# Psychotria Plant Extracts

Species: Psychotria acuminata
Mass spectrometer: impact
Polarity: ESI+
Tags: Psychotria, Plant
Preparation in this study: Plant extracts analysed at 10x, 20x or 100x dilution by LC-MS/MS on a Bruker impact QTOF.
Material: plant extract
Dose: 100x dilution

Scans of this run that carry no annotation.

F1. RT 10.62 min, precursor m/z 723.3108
373.1526:999 281.1281:556 303.1115:404 374.1552:189 282.1300:174 304.1123:168 375.1611:65 341.1278:61 321.1156:46 258.1386:43 338.1952:43 169.0885:42 265.2346:42 138.0533:41 246.9426:41 286.8774:41 320.2415:41 375.0201:41 268.0263:41

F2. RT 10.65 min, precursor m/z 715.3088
435.1911:999 281.1291:899 436.1902:528 263.1166:245 264.1213:177 389.1924:133 293.1237:122 437.1964:122 348.9559:118 135.0043:114 309.1060:108 250.1020:104 180.0929:100 183.0915:100 525.1904:100 333.1445:96 435.2579:96 236.8699:94 253.1328:94 221.1024:92 252.9429:92 411.4348:92

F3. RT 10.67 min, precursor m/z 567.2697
567.2750:999 221.1054:250 222.1115:156 345.1549:110 144.0792:101 347.1775:89 422.1945:86 144.0999:80 151.1094:80 261.1363:77 376.1924:76 507.2538:74 410.1802:72 551.2586:70 150.0105:67 363.8002:67 388.6979:67 494.2206:66 295.1273:65 493.2300:65 317.0826:63 428.1163:63

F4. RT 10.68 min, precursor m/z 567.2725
567.2741:999 221.1071:330 348.1806:102 347.1733:99 535.2524:95 345.1572:64 144.0845:58 349.1776:56 397.1890:54 222.1085:53 261.1414:52 410.1710:46 206.0293:44 356.1457:44 174.1648:43 279.1160:41 304.2957:41 330.1395:39 533.2286:39 537.2291:39 307.1440:38 348.1419:38

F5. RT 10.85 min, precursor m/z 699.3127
419.1964:999 281.1287:759 420.1991:520 265.1338:172 349.1545:144 282.1264:99 221.1084:85 699.3063:75 350.1599:73 266.1320:68 283.1256:60 249.1043:52 421.2068:47 289.8615:45 280.9079:43 348.2275:42

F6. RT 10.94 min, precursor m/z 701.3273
351.1687:999 352.1734:464 281.1227:175 222.0885:152 419.2128:145 282.1083:141 224.1305:134 353.1743:132 144.0815:130 196.1183:128 321.1374:114 319.1420:110 250.1365:103 283.1219:101 145.1122:99 155.0726:96 197.1135:96 249.1020:96 296.7090:92 220.1060:90 372.1805:90 180.0795:89

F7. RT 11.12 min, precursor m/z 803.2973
144.0821:999 145.0851:258 350.1611:183 349.1514:138 673.2421:134 249.1354:123 213.0636:116 133.0298:95 674.2502:92 163.8957:88 323.0776:86 479.1647:84 143.0815:76 225.0851:74 195.7811:72 128.0588:69 321.1761:67 247.1175:66 319.1401:66 514.9234:66 368.1100:62 262.1574:61

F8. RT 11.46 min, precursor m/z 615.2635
615.2671:999 417.1776:486 222.1093:344 401.1815:256 583.2384:179 230.0775:149 231.0870:142 513.2034:142 244.0935:136 418.1853:121 403.1692:117 546.2428:112 395.2005:92 188.1063:90 481.1627:90 489.3663:89 613.2094:87 350.1584:82 234.1062:80 337.9722:80 272.0757:79 486.2233:79

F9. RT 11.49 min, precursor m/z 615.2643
615.2695:999 417.1805:281 418.1772:207 583.2409:158 222.1112:153 232.0945:149 401.1837:108 245.1058:104 230.0835:94 513.1944:88 403.1584:77 234.0878:72 364.1529:70 521.2122:67 139.0408:65 420.1898:61 212.1017:59 479.2614:59 154.0803:58 483.2111:57 603.4600:57 397.1014:55

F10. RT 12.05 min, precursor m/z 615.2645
615.2665:999 513.1981:175 403.1604:148 481.1738:134 514.2014:100 583.2437:94 584.2488:81 230.0802:63 384.1818:63 401.1802:62 515.2177:62 180.0822:51 232.0925:48 317.1216:48 332.1498:48 483.1890:47 404.1606:46 244.0911:43 613.5977:38 418.1845:37 585.2411:37 245.1017:37

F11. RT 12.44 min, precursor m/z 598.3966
598.3932:999 596.3852:173 144.0713:91 579.5441:81 595.3898:81 226.9592:79 166.0791:76 256.9535:75 506.1859:75 595.3534:75 387.2397:71 277.9338:68 97.9569:67 398.1925:67 125.0942:64 357.1422:64 538.2382:64 225.0831:62 345.9880:62 481.6953:62 258.1257:61 265.2248:61

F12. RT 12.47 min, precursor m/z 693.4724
693.4730:999 141.9814:67 686.3486:63 691.3530:55 337.0904:54 311.2918:53 528.2326:50 601.3879:50 691.4890:50 539.6195:49 135.0460:48 328.7417:48 484.8410:48 650.1006:48 688.3837:48 216.9265:47 226.9529:47 440.7772:47 631.7949:47 371.1620:45 691.4355:45 219.0651:44

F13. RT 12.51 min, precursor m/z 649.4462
649.4493:999 647.3515:94 158.9622:73 255.9462:67 233.0746:66 551.3146:63 135.0783:57 226.9531:54 346.7917:52 626.0149:52 620.4152:51 239.9491:50 184.8894:48 203.1427:48 200.9474:47 301.1481:47 304.8795:44 353.2895:44 610.9678:44 644.3737:44 389.1689:43 445.2973:43

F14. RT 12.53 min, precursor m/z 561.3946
561.3978:999 425.3615:53 406.1751:52 518.1080:49 559.1465:47 225.1576:43 260.8861:43 291.1165:43 406.8934:43 363.2271:41 226.9051:40 299.8818:40 271.8848:39 306.8182:38 318.1786:38 559.4478:38 441.0905:37 220.9308:36 370.1636:36 497.1140:35 420.1765:34 200.9699:33

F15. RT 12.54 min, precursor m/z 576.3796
576.3799:999 442.7306:133 166.0867:106 310.8300:102 264.9265:98 507.6599:96 573.3070:94 474.4450:92 378.1443:86 129.9918:82 540.8499:82 337.9679:80 133.0825:78 306.8879:78 418.8272:78 553.3586:78 533.1384:76 303.1478:74 534.0027:74 573.4976:74 179.0714:72 240.1298:72

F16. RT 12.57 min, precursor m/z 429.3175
429.3185:999 311.2884:95 312.2982:89 232.0847:84 198.9967:70 406.0904:70 184.8973:68 149.0416:63 414.6824:63 413.4107:62 158.9671:59 389.0624:55 154.8213:54 165.0927:52 304.0456:52

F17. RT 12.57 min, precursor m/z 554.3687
554.3684:999 487.3372:102 195.0770:93 392.1739:85 315.3303:83 220.9335:81 471.3153:81 552.3800:81 519.3564:77 284.8140:75 518.8370:73 520.3206:73 277.7442:71 373.1522:69 493.8705:67 519.8259:67 552.4559:67 278.8864:66 519.2588:66 417.8213:64 482.2756:64 375.1888:62

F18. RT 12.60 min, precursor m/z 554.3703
554.3712:999 158.9608:126 388.3878:99 551.3565:97 316.1830:95 552.2214:93 226.9560:87 371.2749:85 552.3477:85 303.1338:77 529.2896:74 186.8839:72 316.9762:68 552.4413:68 184.8840:64 371.1713:64 523.0577:62 551.5995:62

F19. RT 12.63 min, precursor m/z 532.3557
532.3594:999 158.9600:88 415.2836:80 317.0264:78 176.9447:72 177.1088:63 507.5980:63 289.0797:61 259.9198:60 307.1605:60 230.9225:58 529.3364:56 249.1401:52 243.8996:50 447.1648:50 489.2385:50

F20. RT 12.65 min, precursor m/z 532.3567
532.3577:999 158.9605:61 529.8630:60 431.2276:55 260.9701:54 443.2382:53 498.3315:53 373.6763:52 194.9330:49 337.1164:48 330.2374:47 452.2295:47 263.1255:46 475.1483:46 526.0307:45 495.1996:44 362.9129:43 431.4880:43 448.9088:43 139.1147:42 478.0987:39 463.4124:38

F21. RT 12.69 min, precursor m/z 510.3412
510.3463:999 503.0340:86 508.5666:80 508.3108:77 469.3307:68 453.7839:67 488.9212:67 188.9358:65 297.2272:65 507.0282:65 200.9617:64 305.9858:64 342.2038:62 320.2272:59 324.2358:59 217.9649:58 221.1529:55 368.2632:55 413.2457:53 374.1225:50 232.9684:49 457.8376:47

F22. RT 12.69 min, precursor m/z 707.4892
707.4940:999 226.9537:104 546.2981:91 705.3914:88 101.0861:87 510.3501:82 247.1178:79 414.2497:77 170.0967:74 311.2550:74 396.1419:71 161.1328:68 507.1448:68 329.1787:65 430.9222:65 623.9853:65 144.0833:63 489.3746:63 200.9419:61 265.9644:60 659.4515:60 362.9241:58

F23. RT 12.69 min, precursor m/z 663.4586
663.4666:999 252.8790:85 513.9354:74 653.6683:63 633.3571:58 488.8200:53 661.4259:49 152.9968:48 325.2616:47 393.3028:47 461.9394:45 656.4496:45 299.1347:43 630.4952:42 605.3190:41 618.3156:41 155.0644:38 654.9258:37 423.1973:36 385.3933:35 522.3394:35 552.1098:35

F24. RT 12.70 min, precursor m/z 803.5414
413.2676:999 414.2709:291 301.1417:200 415.2698:82 302.1463:65 458.8177:62 430.9269:58 129.9874:54 189.0116:54 410.7087:54 411.3503:53 95.9599:51 229.2528:51 328.9188:51 509.0605:50 620.4108:50 430.8343:48 432.9111:48 566.8636:48 169.9514:47 417.8791:47 167.0321:46

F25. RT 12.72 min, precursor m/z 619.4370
619.4374:999 142.9339:42 597.0029:41 384.9086:37 329.9154:36 456.4329:36 185.8894:36 484.5604:36 394.2542:35 414.2672:35 343.8549:34 453.1646:34 617.4540:34 174.9379:33 282.0733:31 331.1421:31 614.1153:31 366.2108:30 383.2820:30 555.6691:29 492.5581:28 158.9647:27

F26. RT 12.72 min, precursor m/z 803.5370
413.2647:999 414.2691:363 301.1377:191 226.9472:143 189.0172:118 415.2728:97 302.1432:87 127.8810:76 258.3014:73 233.0046:70 221.1645:69 171.0040:66 164.0384:64 390.1234:62 456.8582:62 330.3132:61 311.2652:60 158.9619:58 297.1583:58 404.9245:58 413.1764:58 733.5612:58

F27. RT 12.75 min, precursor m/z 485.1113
485.1100:999 284.2599:112 118.9820:99 482.8000:97 483.3524:82 301.0647:76 226.0630:74 227.0217:74 225.0527:72 320.9569:70 243.8025:68 285.0154:68

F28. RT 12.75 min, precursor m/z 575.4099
575.4100:999 371.1631:42 519.5806:38 492.2616:32 566.5543:30 137.1330:30 371.3051:30 211.1340:28 441.2894:28 525.2579:28 325.0885:27 393.1681:26 229.1378:25 443.3206:23 564.2495:23 216.9078:22 344.2901:22 445.6663:22 572.4963:22 327.0364:22 440.8641:22 462.1565:22

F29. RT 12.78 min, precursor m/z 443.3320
443.3330:999 299.3510:75 322.0670:70 344.8630:69 187.0906:61 349.9638:60 223.2412:58 284.1628:58 373.1600:58 313.6609:51 327.2166:49

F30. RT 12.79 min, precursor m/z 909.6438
909.6464:999 226.9518:192 362.9270:120 430.9077:111 299.0653:95 706.5377:88 774.8464:88 294.9448:86 388.8073:84 129.9917:82 229.9642:82 711.0948:82 839.8111:81 184.8839:79 195.1494:79 252.8698:79 439.1694:79 842.9055:79 200.9529:77 499.2993:77 432.9352:75 870.3181:75

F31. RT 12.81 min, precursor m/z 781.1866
781.1869:999 779.5035:115 478.8683:104 442.8643:99 242.9333:97 310.9140:97 498.8059:95 665.0590:90 622.3547:88 238.9541:86 508.1350:86 362.0254:84 652.1721:84 325.1247:82 336.9293:80 579.2743:79 225.0380:77 454.5509:77 226.9557:73 252.8635:73 447.0880:73 778.4241:71

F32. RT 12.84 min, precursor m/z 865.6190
865.6178:999 320.8700:115 226.9465:113 808.8120:113 388.8588:99 838.3580:97 256.8925:95 288.1490:95 639.6728:93 252.8757:92 312.3017:90 664.8073:88 420.8781:86 431.9170:84 678.4241:82 746.4408:82 862.0702:82 417.3089:78 239.9704:76 728.8083:76 242.9227:72 811.3555:72

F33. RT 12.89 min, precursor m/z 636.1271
636.1325:999 226.9528:532 158.9621:377 633.4439:331 634.0972:204 283.2781:142 163.1091:131 617.1223:127 634.4567:114 295.1200:107 474.9908:105 567.3316:105 117.0857:101 301.1995:101 633.9519:101 231.7604:99 599.3924:96 104.1382:94 227.9583:94 377.8806:90 523.9634:90 633.8166:90

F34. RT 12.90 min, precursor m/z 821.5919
821.5967:999 357.9508:64 438.7566:53 265.9630:52 468.7867:51 270.2396:50 418.3586:50 417.2480:49 226.9531:47 378.2949:45 524.8159:45 219.1709:44 158.9595:41 282.1232:41 370.8184:41 818.1218:41 144.9300:40 332.1604:40 354.8846:40 700.8778:40 808.0256:40 227.9464:39

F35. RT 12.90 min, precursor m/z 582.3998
582.4019:999 226.9447:105 242.9210:98 562.3510:98 168.1165:96 265.9704:90 479.3169:88 262.8860:86 301.1685:84 175.0352:82 105.0726:80 240.1216:80 449.1650:80 150.1030:78 289.2143:78 580.4628:78 160.9658:76 484.9106:76 128.9499:74 579.4323:74 388.8387:72 580.6498:72

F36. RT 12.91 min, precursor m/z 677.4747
677.4781:999 200.9557:193 266.2529:70 642.4344:70 675.1105:66 311.1491:63 606.9055:59 158.9671:58 532.4029:57 242.9488:54 647.3371:54 659.2664:54 147.1186:51 261.2557:51 535.1619:50 675.4750:47 223.1847:46 533.4780:46 239.0956:45 287.1837:42 670.9849:42 226.9453:37

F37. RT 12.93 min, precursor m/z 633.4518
633.4561:999 226.9551:216 147.1160:116 158.9611:96 603.6633:68 488.4226:67 311.2190:63 252.9075:62 541.8954:62 353.2664:59 295.9547:57 367.0982:57 565.1195:55 98.9164:54 198.9741:53 322.1381:53 325.2140:53 495.0340:53 630.3635:53 142.9408:51 177.1320:51 388.8462:51

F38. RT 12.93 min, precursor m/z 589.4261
589.4265:999 555.3539:65 184.8879:51 462.4987:47 315.1604:45 554.3459:44 107.0916:38 390.3665:38 158.9644:35 252.1452:35 185.8890:33 440.7971:32 318.8707:31 343.8838:31 363.8032:30 388.4302:30 341.3566:29 572.4818:29 290.8716:28 517.2873:28 529.1970:28 536.2208:28

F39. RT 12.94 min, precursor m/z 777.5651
777.5681:999 226.9515:69 158.9730:66 285.0052:55 142.8718:51 374.8802:51 527.8152:49 216.9253:48 773.3505:48 355.0773:47 441.2360:47 149.1290:44 447.2936:44 294.9455:43 325.2032:43 260.8792:42 371.1630:42 223.0655:41 175.1219:40 431.9207:40 445.2964:40 530.9658:40

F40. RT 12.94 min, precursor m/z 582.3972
582.4001:999 226.9530:104 211.0964:96 231.0457:96 208.0939:87 309.9563:75 456.0919:73 191.1825:72 239.9610:72 242.9175:72 579.3999:68 191.1384:67 580.3135:65 133.0799:63 451.2803:63 547.3391:63 193.1026:61 209.0971:61 470.9218:60 158.9619:58 394.8900:58 559.9317:58

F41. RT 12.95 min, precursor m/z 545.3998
545.4003:999 129.0741:49 467.0641:40 220.1441:39 505.5623:37 542.5211:37 542.6787:37 468.2908:36 509.7418:36 299.1441:35 302.9081:33 368.7398:32 164.1707:32 371.1667:31 435.0245:31 381.4716:30 373.9405:29 471.3106:29 464.2081:28 543.2260:28 427.2963:27 479.2640:27

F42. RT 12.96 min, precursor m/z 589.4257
589.4275:999 381.7047:104 242.9298:92 554.3832:83 185.0352:81 383.1448:81 553.8773:81 502.1802:71 555.3630:71 559.3430:71 179.0417:69 545.7150:69 337.0969:67 319.8914:64 126.9753:62 583.8907:62 587.5165:62 524.1816:61 128.9656:57 447.2093:57 431.1681:55 519.2483:50

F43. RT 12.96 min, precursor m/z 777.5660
777.5624:999 226.9536:244 371.1599:117 685.3930:82 375.3619:78 362.9240:75 517.0744:75 241.1864:72 733.5111:72 129.9824:69 440.1453:67 128.9543:64 606.1400:64 282.8822:61 389.1719:61 514.8772:59 529.2564:59 390.1895:58 401.3032:58 533.0637:58 168.0569:56 446.3595:55

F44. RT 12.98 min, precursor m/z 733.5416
733.5409:999 265.9636:85 226.9516:79 423.2738:62 170.0962:59 660.8455:57 414.7670:56 664.4370:55 713.5745:55 447.9167:54 473.8892:54 686.3607:53 430.9005:51 731.8141:50 431.9129:48 499.1519:48 498.8806:47 369.1908:46 577.1054:46 294.9354:44 400.7930:43 453.6553:43

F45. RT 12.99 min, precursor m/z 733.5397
733.5410:999 226.9509:92 430.9181:59 699.4670:58 586.9018:54 700.6413:53 685.2851:51 190.9737:50 691.4365:50 387.3099:45 619.0526:42 211.1430:40 352.2839:39 470.9486:39 722.5361:39 332.1679:38 731.7194:36 158.9613:35 216.9287:35 556.8381:35 647.3022:35 347.8116:34

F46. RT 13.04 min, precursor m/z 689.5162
689.5134:999 265.9630:65 158.9637:48 670.9647:47 467.3747:43 163.1423:42 648.9184:42 171.1495:39 307.9837:38 514.2281:38 445.3728:37 532.4951:37 348.9818:36 631.9447:36 608.0096:36 216.9166:35 431.3219:35 523.8728:35 667.0677:35 225.0530:34 360.3121:34 571.9495:34

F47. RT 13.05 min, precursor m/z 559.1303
559.1306:999 366.9043:23 285.0124:20 151.9325:20 216.9139:19 516.3877:19 555.8567:19 544.2060:19 431.3094:18 543.8810:18 557.3922:18 233.0653:17 355.1473:17 119.0864:17 210.7932:17 269.0062:17 302.7146:17 357.3336:17 406.2752:17 229.0205:16 235.9027:16 125.0986:16

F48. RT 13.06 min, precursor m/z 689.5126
689.5161:999 158.9632:122 343.0175:94 191.0672:86 238.9357:80 467.7963:78 465.1913:75 448.2082:72 134.9996:69 323.1146:69 687.4247:69 386.2216:67 487.3005:67 191.0342:65 216.9257:65 319.2729:65 634.7044:64 639.4164:64 226.9563:62 403.2280:62 265.9546:59 355.0910:59

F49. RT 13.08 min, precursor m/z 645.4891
645.4905:999 371.1547:136 226.9460:78 642.4376:62 100.9679:52 207.1823:49 467.2285:46 129.9804:44 104.9829:43 139.0206:43 341.8649:43 372.1613:43 429.4268:41 636.1345:41 399.9257:40 423.2092:40 137.0097:39 282.8862:39 439.1489:39 524.5336:37 546.8699:37 616.0405:37

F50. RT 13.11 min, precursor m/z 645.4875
645.4883:999 372.1608:152 158.9615:150 643.2525:146 623.7264:131 371.1657:127 129.9850:117 226.9539:98 121.0160:96 155.0246:94 620.0535:94 196.1434:92 269.0698:92 565.9017:92 331.1712:90 137.0122:86 228.9544:86 292.8273:86 484.7534:82 605.4361:82 198.8706:80 547.4986:80

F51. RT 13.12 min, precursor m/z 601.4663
601.4654:999 467.1988:75 194.9955:60 218.1117:45 164.9830:43 158.9655:42 267.0951:40 431.4420:40 580.7224:37 133.9772:37 352.8371:37 231.1673:36 479.2564:36 178.9937:34 218.9414:33 230.0067:33 427.8158:33 197.0169:33 423.1438:33 512.9249:33 132.9907:32 192.9758:32

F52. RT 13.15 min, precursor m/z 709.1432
709.1503:999 467.2119:76 707.1409:72 369.1919:68 706.4919:63 151.0362:57 359.0283:56 550.6892:52 700.6738:52 226.9499:49 538.7419:49 437.1719:48 707.3784:48 302.0610:47 617.8605:46 531.0959:45 463.0310:44 549.5828:44 280.2148:43 555.9280:43 223.0781:42 301.0658:42

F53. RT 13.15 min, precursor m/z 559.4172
557.4362:999 559.4156:934 301.2138:719 302.2169:126 556.6885:117 172.0362:99 375.1782:97 261.3077:90 357.1687:88 381.7488:87 129.9874:85 239.0100:72 303.2175:72 389.3460:72 525.8420:70 220.1094:69 386.1753:67 530.3348:67 430.9134:65 489.3307:65 227.9559:63 521.5801:63

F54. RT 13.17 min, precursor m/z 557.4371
557.4395:999 301.2112:120 302.2180:63 136.0704:56 366.0136:51 440.9952:48 525.3325:48 491.3275:45 159.9653:44 555.3185:44 555.3603:44 158.9680:43 219.1215:42 489.2738:42 492.0293:41 550.4421:41 552.4238:39 416.3958:38 195.0582:37 305.1546:37 377.1935:37 404.7331:37

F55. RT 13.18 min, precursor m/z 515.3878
515.3923:999 513.4074:341 283.1580:44 475.9384:44 402.4180:42 164.0133:39 122.1008:38 140.9802:33 291.7389:32 455.4521:32 453.7632:32 500.6670:32 137.0054:31 461.1104:31 151.2002:30 327.0916:30

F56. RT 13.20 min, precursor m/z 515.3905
515.3901:999 513.4105:944 205.0022:89 184.8921:59 129.9872:55 504.6910:54 281.1014:52 408.2957:52 496.0274:52 374.3493:51 513.0239:51 154.8511:50 484.1837:50 501.9315:48 158.9647:47 312.6644:47 430.9418:46 506.5214:46 513.6642:46 477.2105:44 503.8597:44 332.1896:43

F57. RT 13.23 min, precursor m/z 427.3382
427.3379:999 235.1172:72 158.9681:64 211.0368:60 184.8943:57 229.2248:55 312.2941:55 133.0500:53 385.2314:53 236.0581:52 205.8260:51 109.1008:49 242.2787:49 311.2925:47 250.7942:44 185.0540:43 327.6554:43 179.9535:41 425.3603:41

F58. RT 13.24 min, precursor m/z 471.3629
469.3833:999 471.3689:527 129.9846:109 130.9872:91 172.1094:80 213.0061:79 108.0825:72 468.2430:72 196.8766:71 466.3327:69 469.5704:69 239.7265:68 467.4078:68 204.0964:66 183.0801:65 280.2570:63 463.4275:60 329.1811:59 401.2551:59 158.9567:57 301.2094:57 217.0248:55

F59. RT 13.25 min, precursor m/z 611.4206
611.4197:999 200.9509:109 609.3194:85 255.2307:82 567.9519:50 256.2340:44 283.2706:44 250.1736:42 540.0525:42 266.9641:38 208.0908:38 296.1051:37 601.7375:37 336.8482:36 337.1149:35 562.3876:35 608.4940:33 284.2622:32 336.9286:32 604.1733:32 168.8472:30 222.1212:30

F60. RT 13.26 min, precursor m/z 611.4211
611.4219:999 283.2644:64 336.9270:47 154.0913:36 568.6589:34 226.9511:34 608.7739:33 608.6335:32 561.3450:31 369.2709:31 397.2980:31 576.3770:31 200.9502:30 575.3183:30 608.1799:30 281.0539:29 142.9002:29 158.9634:29 609.3215:29 357.0784:28 301.2060:26 609.0883:26
